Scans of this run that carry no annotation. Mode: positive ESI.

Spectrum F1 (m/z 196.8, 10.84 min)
strong (>30%): 55.4 73.6 196.8 196.8
medium (5-30%): 74.6 82.2 83.0 85.3 87.3 87.5 87.5 87.5 90.3 90.4 141.1 183.8 184.2 184.3 196.7 196.8 196.9 196.9

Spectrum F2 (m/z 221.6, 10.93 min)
strong (>30%): 196.8 202.2 221.6
medium (5-30%): 73.6 83.0 87.5 196.8 196.8 196.9 196.9 202.2 202.3
weak (<5%): 52.2 58.7 63.8 73.6 87.5 87.5 120.7 138.0 184.3 196.7

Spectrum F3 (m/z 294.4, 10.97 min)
strong (>30%): 196.8 202.2 221.6 294.4
medium (5-30%): 73.6 83.0 87.5 196.8 196.9 202.2
weak (<5%): 92.6 95.4 111.7 147.1 184.3 201.0

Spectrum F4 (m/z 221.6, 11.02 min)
strong (>30%): 196.8 202.2 221.6
medium (5-30%): 73.6 83.0 87.5 196.8 196.8 196.9 196.9 202.2 202.3
weak (<5%): 64.6 73.6 87.5 88.5 119.8 184.2 184.3 196.7 221.6 221.6

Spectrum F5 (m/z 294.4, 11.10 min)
strong (>30%): 196.8 202.2 221.6 294.4
medium (5-30%): 73.6 87.5 196.8 196.9
weak (<5%): 83.0 84.4 90.3 93.9 96.9 101.0 154.0 171.3 184.3 196.7 210.1 268.7

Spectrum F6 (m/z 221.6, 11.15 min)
strong (>30%): 196.8 202.2 221.6
medium (5-30%): 73.6 83.0 87.5 196.8 196.8 196.9 196.9 202.2 202.3
weak (<5%): 63.4 87.5 87.5 122.7 126.2 136.2 184.3 196.7 197.0 207.6

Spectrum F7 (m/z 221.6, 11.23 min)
strong (>30%): 196.8 202.2 221.6
medium (5-30%): 73.6 73.6 73.6 83.0 87.5 196.8 196.8 196.9 196.9 202.2 202.3
weak (<5%): 75.8 87.5 87.5 90.1 184.3 196.9 221.6 221.6

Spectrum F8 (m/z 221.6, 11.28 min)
strong (>30%): 196.8 202.2 221.6
medium (5-30%): 73.6 83.0 87.5 196.8 196.9 202.3
weak (<5%): 69.0 79.6 106.9 110.2 132.6 135.6 179.1 208.4

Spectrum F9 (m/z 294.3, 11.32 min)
strong (>30%): 196.8 202.2 221.6 294.3
medium (5-30%): 73.6 83.0 87.5 196.8 196.8 196.9 202.2 202.3
weak (<5%): 73.6 73.6 87.5 87.5 183.6 184.3 196.7 196.9 203.0 280.2

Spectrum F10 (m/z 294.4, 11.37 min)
strong (>30%): 196.8 202.2 221.6 294.3
medium (5-30%): 73.6 83.0 87.5 196.8 196.8 196.9 196.9 202.2 202.3
weak (<5%): 75.7 87.5 87.5 87.5 97.4 191.9 196.9 205.6 223.1

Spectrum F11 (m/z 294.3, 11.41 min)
strong (>30%): 196.8 202.2 221.6 294.4
medium (5-30%): 73.6 83.0 87.5 196.8 196.8 196.9 196.9 202.2 202.3
weak (<5%): 184.2 185.5 196.8 196.9 202.2 202.4 223.1 294.3 294.4

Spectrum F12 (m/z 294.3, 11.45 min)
strong (>30%): 196.8 202.2 221.6 294.4
medium (5-30%): 73.6 83.0 87.5 196.8 196.8 196.9 202.2 202.3 294.3
weak (<5%): 73.3 80.0 87.5 87.5 138.0 196.8 196.9 199.8 216.5

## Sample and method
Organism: Actinomycetes
Project: T ISH SEVEN STRAIN MODELLING
